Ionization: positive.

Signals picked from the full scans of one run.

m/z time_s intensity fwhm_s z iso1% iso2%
140.964 80 4.1e0 6 - - -
358.942 80 4.1e0 3 - - -
461.971 81 1.2e1 4 - - -
515.927 81 2.0e0 4 - - -
261.065 81 1.3e1 2 - - -
125.026 82 2.1e1 6 - - -
227.018 82 2.0e1 4 - - -
348.954 82 8.1e0 5 - - -
377.046 82 6.1e0 5 - - -
138.064 82 3.0e0 7 - - -
467.974 82 8.1e0 5 - - -
128.952 83 1.8e1 11 - - -
443.008 83 3.0e0 4 - - -
143.962 83 1.0e1 3 - - -
209.032 83 9.1e0 3 - - -
397.034 83 4.1e0 5 - - -
247.139 83 2.0e0 2 - - -
441.006 84 6.1e0 4 - - -
117.937 84 6.1e0 4 - - -
128.033 84 6.1e0 8 - - -
491.968 84 3.0e0 4 - - -
386.999 84 3.0e0 3 - - -
381.085 85 1.6e1 6 - - -
155.969 85 3.0e0 4 - - -
113.028 86 2.6e1 5 - - -
113.964 86 2.1e1 7 - - -
142.976 86 6.1e0 4 - - -
156.971 86 3.0e0 4 - - -
431.959 86 1.5e1 5 - - -
118.087 87 3.0e0 2 - - -
461.977 87 3.6e1 4 - - -
257.959 87 7.6e0 4 - - -
348.069 88 2.2e1 7 - - -
244.996 88 1.8e1 3 - - -
170.012 88 1.2e1 6 - - -
322.583 89 1.6e1 5 - - -
147.080 89 9.1e0 6 - - -
263.962 89 2.1e1 4 - - -
189.044 89 1.2e1 4 - - -
130.058 89 1.1e1 5 - - -
102.096 89 5.9e0 6 - - -
187.111 90 2.4e1 4 - - -
682.916 90 1.9e1 3 - - -
406.150 90 3.4e1 2 - - -
391.988 90 1.9e1 5 - - -
346.123 91 1.4e1 4 - - -
116.070 91 8.1e0 6 - - -
302.129 91 5.1e0 4 - - -
154.965 92 5.1e0 5 - - -
143.961 92 1.0e1 4 - - -
274.958 93 3.0e0 4 - - -
158.963 94 3.4e1 6 - - -
104.108 94 1.0e1 3 - - -
115.036 94 3.0e0 6 - - -
170.088 95 1.3e1 6 - - -
112.965 95 7.1e0 6 - - -
130.051 96 3.5e1 4 - - -
130.969 96 3.3e1 6 - - -
114.976 96 9.1e0 2 - - -
492.867 96 2.0e0 5 - - -
297.083 97 5.1e0 5 - - -
292.141 97 1.0e1 4 - - -
326.977 97 8.1e0 3 - - -
211.968 98 2.3e1 5 - - -
128.954 98 2.2e1 5 - - -
538.128 98 7.1e0 7 - - -
130.969 99 2.9e1 12 - - -
166.063 99 1.6e1 7 - - -
121.068 99 9.1e0 4 - - -
113.027 99 3.0e0 3 - - -
166.058 100 1.6e1 5 - - -
182.085 100 1.8e1 6 - - -
102.087 100 4.1e0 3 - - -
113.967 101 2.4e1 6 - - -
143.968 101 1.2e1 4 - - -
186.954 101 9.5e0 4 - - -
228.974 101 4.4e0 3 - - -
124.053 102 1.7e1 3 - - -
145.958 102 8.1e0 4 - - -
101.025 102 3.0e0 5 - - -
179.070 102 8.1e0 5 - - -
125.054 102 5.1e0 3 - - -
107.950 102 4.1e0 5 - - -
241.156 102 3.0e0 5 - - -
114.975 104 9.1e0 3 - - -
102.018 104 6.5e0 2 - - -
157.042 104 4.1e0 3 - - -
131.973 104 2.0e0 3 - - -
112.959 104 4.4e0 5 - - -
114.971 105 8.3e0 5 - - -
130.054 105 2.4e1 7 - - -
115.038 105 4.1e0 7 - - -
514.137 107 1.5e1 8 - - -
135.951 107 8.1e0 3 - - -
128.954 108 3.1e1 10 - - -
145.935 108 1.7e1 5 - - -
323.086 108 1.6e1 4 - - -
163.939 108 6.1e0 3 - - -
111.009 108 5.1e0 4 - - -
147.051 108 4.1e0 5 - - -
643.179 109 3.6e1 4 - - -
157.998 109 9.6e0 4 - - -
696.069 109 7.1e0 4 - - -
145.963 109 4.8e0 4 - - -
102.056 109 3.0e0 3 - - -
113.969 109 2.3e1 5 - - -
245.076 110 1.6e1 4 - - -
143.958 111 2.0e1 5 - - -
114.968 111 1.2e1 4 - - -
229.158 111 2.5e1 7 - - -
130.971 112 2.4e1 3 - - -
186.961 112 1.6e1 4 - - -
130.053 112 2.6e1 4 - - -
203.054 112 4.9e0 3 - - -
119.054 113 3.1e1 4 - - -
217.955 113 2.2e1 5 - - -
187.106 113 3.0e0 5 - - -
219.142 113 3.7e1 3 - - -
152.058 113 3.5e1 4 - - -
319.976 113 5.1e0 3 - - -
130.048 114 1.5e1 3 - - -
158.002 114 1.0e1 4 - - -
102.024 114 7.8e0 4 - - -
111.972 114 5.1e0 3 - - -
102.132 114 4.1e0 4 - - -
113.965 115 2.9e1 7 - - -
973.372 116 2.0e0 5 - - -
636.097 117 6.6e0 3 - - -
185.006 117 4.1e0 5 - - -
156.968 118 6.1e0 4 - - -
102.089 118 5.8e0 5 - - -
182.975 118 5.1e0 4 - - -
330.063 118 7.1e0 4 - - -
127.036 118 3.0e0 5 - - -
169.998 118 3.0e0 4 - - -
121.066 119 2.0e1 2 - - -
142.990 119 2.0e0 6 - - -
137.061 119 1.6e1 4 - - -
113.966 120 3.0e1 6 - - -
229.163 120 1.7e1 3 - - -
114.974 120 9.1e0 17 - - -
128.955 120 2.8e1 10 - - -
184.975 120 4.1e0 3 - - -
187.112 120 4.1e0 4 - - -
120.083 120 3.0e0 4 - - -
111.018 121 1.1e1 4 - - -
159.974 121 7.1e0 6 - - -
186.962 121 1.6e1 4 - - -
104.111 121 3.0e0 6 - - -
130.014 122 4.1e0 6 - - -
133.112 122 2.8e1 6 - - -
116.075 122 2.0e1 5 - - -
112.963 124 1.0e1 6 - - -
131.973 125 3.0e0 3 - - -
179.071 125 3.0e0 5 - - -
130.966 125 2.6e1 8 - - -
117.935 125 9.1e0 3 - - -
102.013 125 7.1e0 6 - - -
156.962 126 5.9e0 3 - - -
139.026 127 4.1e0 7 - - -
143.120 127 7.1e0 4 - - -
145.928 128 7.1e0 3 - - -
115.967 129 7.1e0 7 - - -
100.509 129 6.1e0 5 - - -
226.939 129 2.0e0 5 - - -
194.109 129 2.0e0 5 - - -
116.973 130 3.0e0 4 - - -
128.034 130 4.1e0 6 - - -
145.933 131 1.3e1 4 - - -
186.960 131 2.1e1 10 - - -
117.935 131 6.9e0 8 - - -
169.985 131 5.1e0 4 - - -
128.952 132 3.4e1 8 - - -
431.244 132 3.0e0 4 - - -
110.017 133 5.1e0 5 - - -
150.058 134 1.0e1 4 - - -
119.048 134 3.0e0 2 - - -
101.044 134 3.0e0 3 - - -
306.059 135 9.1e0 3 - - -
112.965 135 6.1e0 4 - - -
137.073 135 5.1e0 4 - - -
169.975 136 6.1e0 3 - - -
139.000 136 4.1e0 3 - - -
128.955 137 3.3e1 7 - - -
369.129 138 2.0e0 5 - - -
111.026 138 1.0e1 6 - - -
434.233 138 2.0e0 4 - - -
142.961 139 5.1e0 2 - - -
189.128 140 3.6e1 3 - - -
130.972 140 3.6e1 3 - - -
391.280 140 6.1e0 4 - - -
112.960 141 7.8e0 8 - - -
102.014 141 7.1e0 3 - - -
100.509 141 7.1e0 3 - - -
117.933 142 7.1e0 6 - - -
149.950 143 6.2e0 6 - - -
140.962 144 3.0e0 4 - - -
154.974 145 7.1e0 5 - - -
130.047 145 7.1e0 5 - - -
128.954 145 3.8e1 9 - - -
129.963 146 3.0e0 5 - - -
130.053 146 3.0e0 5 - - -
186.956 147 2.0e1 9 - - -
169.975 147 5.4e0 4 - - -
112.016 147 5.1e0 6 - - -
362.205 148 5.1e0 5 - - -
117.937 148 1.0e1 7 - - -
115.969 149 7.9e0 6 - - -
290.180 149 4.1e0 5 - - -
111.025 149 1.3e1 4 - - -
362.205 150 5.1e0 5 - - -
187.967 150 3.0e0 8 - - -
111.982 151 8.1e0 4 - - -
169.999 151 6.8e0 5 - - -
158.007 151 1.7e1 4 - - -
112.962 151 1.1e1 5 - - -
142.964 152 5.1e0 3 - - -
100.510 153 6.1e0 3 - - -
147.054 153 2.0e0 3 - - -
434.168 154 2.0e1 4 - - -
107.050 154 1.2e1 5 - - -
102.092 154 8.1e0 8 - - -
110.018 154 8.1e0 4 - - -
378.167 154 4.1e0 3 - - -
513.161 154 2.0e0 6 - - -
187.967 155 3.0e0 8 - - -
398.154 156 7.1e0 4 - - -
186.960 156 3.1e1 7 - - -
236.938 157 6.1e0 6 - - -
238.933 157 3.0e0 5 - - -
100.508 158 6.1e0 9 - - -
100.010 158 4.1e0 5 - - -
115.964 158 6.1e0 5 - - -
111.987 159 8.1e0 4 - - -
143.959 160 7.1e0 7 - - -
137.961 163 3.0e0 5 - - -
404.154 163 3.3e1 7 - - -
173.134 164 1.5e1 3 - - -
117.940 164 7.1e0 6 - - -
236.936 164 6.1e0 4 - - -
246.156 165 1.6e1 2 - - -
100.513 165 7.1e0 6 - - -
138.996 165 4.1e0 6 - - -
115.962 166 7.6e0 5 - - -
274.182 166 7.1e0 4 - - -
186.957 167 2.8e1 9 - - -
308.094 167 2.3e1 4 - - -
143.124 167 6.5e0 3 - - -
159.968 167 8.1e0 3 - - -
391.281 167 5.1e0 3 - - -
158.002 169 1.7e1 9 - - -
114.972 170 1.0e1 4 - - -
130.016 170 4.1e0 5 - - -
126.958 170 3.0e0 6 - - -
110.018 172 9.1e0 5 - - -
189.127 173 2.1e1 3 - - -
143.966 173 5.1e0 4 - - -
111.021 174 1.9e1 19 - - -
117.935 174 8.1e0 5 - - -
303.882 174 4.1e0 5 - - -
116.081 174 3.0e0 4 - - -
235.148 174 2.1e1 4 - - -
171.156 175 3.0e0 4 - - -
114.969 175 9.8e0 4 - - -
115.968 176 1.2e1 2 - - -
243.138 176 2.5e1 3 - - -
135.101 176 1.5e1 4 - - -
112.015 176 7.1e0 4 - - -
111.521 177 3.0e0 3 - - -
300.209 177 4.1e0 6 - - -
145.938 179 8.1e0 5 - - -
143.969 179 5.1e0 8 - - -
110.020 179 7.1e0 6 - - -
112.960 180 8.1e0 3 - - -
139.028 180 5.1e0 6 - - -
344.185 180 3.0e0 3 - - -
128.953 181 3.0e1 9 - - -
112.017 181 9.1e0 3 - - -
208.950 181 8.1e0 7 - - -
146.063 181 7.1e0 2 - - -
182.958 182 6.1e0 7 - - -
153.133 182 3.0e0 6 - - -
100.511 183 6.1e0 4 - - -
156.968 184 1.0e1 9 - - -
157.083 184 6.1e0 4 - - -
141.965 186 3.3e1 6 - - -
114.977 187 1.2e1 5 - - -
117.936 187 6.1e0 6 - - -
460.289 187 2.0e0 3 - - -
143.961 190 6.6e0 5 - - -
189.238 190 2.0e0 6 - - -
186.962 191 2.7e1 5 - - -
146.063 191 1.5e1 3 - - -
111.983 191 1.3e1 3 - - -
537.144 191 2.0e0 3 - - -
158.006 192 1.7e1 14 - - -
166.088 192 6.1e0 4 - - -
184.987 192 4.1e0 4 - - -
115.966 192 1.5e1 3 - - -
100.510 193 5.1e0 4 - - -
406.140 193 2.9e1 2 - - -
249.075 193 2.0e1 2 - - -
149.053 194 2.0e0 5 - - -
116.975 194 6.1e0 4 - - -
112.016 195 9.1e0 8 - - -
100.515 196 8.1e0 3 - - -
131.976 196 7.4e0 5 - - -
126.970 196 7.1e0 5 - - -
361.212 197 3.6e0 5 - - -
110.024 197 9.1e0 5 - - -
399.244 197 2.0e0 5 - - -
115.971 198 1.1e1 7 - - -
102.096 198 9.0e0 4 - - -
182.967 198 8.7e0 7 - - -
111.979 198 8.3e0 6 - - -
102.015 198 5.4e0 4 - - -
449.234 198 3.0e0 6 - - -
111.023 200 2.5e1 4 - - -
117.937 200 6.1e0 9 - - -
265.159 200 2.8e1 3 - - -
129.038 201 3.0e0 3 - - -
139.031 202 4.1e0 6 - - -
110.017 204 9.1e0 7 - - -
437.171 204 2.0e0 3 - - -
186.958 205 2.6e1 4 - - -
158.001 205 1.7e1 2 - - -
145.933 205 1.0e1 4 - - -
111.982 207 1.7e1 5 - - -
143.967 207 9.1e0 4 - - -
128.953 207 3.6e1 6 - - -
102.094 208 8.1e0 3 - - -
117.936 208 6.1e0 5 - - -
852.309 208 2.0e0 4 - - -
128.037 208 2.0e0 5 - - -
142.965 209 5.2e0 3 - - -
114.971 209 1.3e1 5 - - -
100.511 209 1.1e1 22 - - -
501.125 209 2.0e0 4 - - -
169.977 210 8.1e0 5 - - -
184.980 210 5.1e0 4 - - -
613.179 210 5.1e0 4 - - -
115.961 210 1.1e1 5 - - -
461.235 210 3.0e0 4 - - -
201.009 212 5.1e0 6 - - -
111.981 212 9.2e0 5 - - -
117.969 212 3.0e0 4 - - -
182.957 213 5.1e0 3 - - -
117.088 213 1.2e1 3 - - -
263.142 213 6.1e0 7 - - -
159.971 213 5.1e0 4 - - -
202.959 213 3.0e0 6 - - -
187.983 214 3.0e0 2 - - -
147.048 214 7.1e0 6 - - -
377.182 214 5.1e0 6 - - -
115.966 215 8.5e0 7 - - -
598.156 216 9.1e0 3 - - -
318.040 217 1.4e1 2 - - -
128.956 217 3.4e1 8 - - -
114.983 217 9.1e0 5 - - -
589.072 218 3.0e0 5 - - -
138.979 218 3.0e0 6 - - -
111.987 218 1.3e1 6 - - -
115.962 219 7.1e0 3 - - -
295.172 220 1.9e1 4 - - -
155.007 220 6.1e0 4 - - -
143.955 220 6.1e0 7 - - -
153.127 220 3.0e0 3 - - -
561.093 220 2.0e0 4 - - -
145.034 220 3.0e0 3 - - -
141.094 220 2.0e0 2 - - -
112.996 221 3.0e0 6 - - -
401.171 222 2.8e1 3 - - -
186.962 222 2.8e1 3 - - -
115.967 222 7.1e0 6 - - -
171.995 223 7.1e0 3 - - -
437.205 223 2.4e1 3 - - -
112.958 223 1.2e1 8 - - -
154.993 224 1.2e1 4 - - -
184.985 224 8.1e0 3 - - -
159.962 224 8.6e0 3 - - -
213.153 225 3.0e0 3 - - -
111.021 226 3.0e1 31 - - -
169.977 227 7.1e0 4 - - -
417.240 227 2.0e0 3 - - -
635.082 227 3.5e1 3 - - -
565.156 227 1.2e1 3 - - -
114.967 227 6.1e0 10 - - -
410.203 227 4.1e0 3 - - -
1741.435 228 2.9e1 3 - - -
725.086 228 1.1e1 3 - - -
925.135 228 9.1e0 3 - - -
1193.307 228 6.5e0 4 - - -
423.214 228 5.5e0 4 - - -
102.013 229 1.1e1 7 - - -
100.508 230 7.1e0 3 - - -
582.567 231 1.2e1 3 - - -
100.512 231 8.1e0 3 - - -
603.129 232 2.3e1 5 - - -
159.961 232 6.1e0 5 - - -
149.956 233 4.1e0 3 - - -
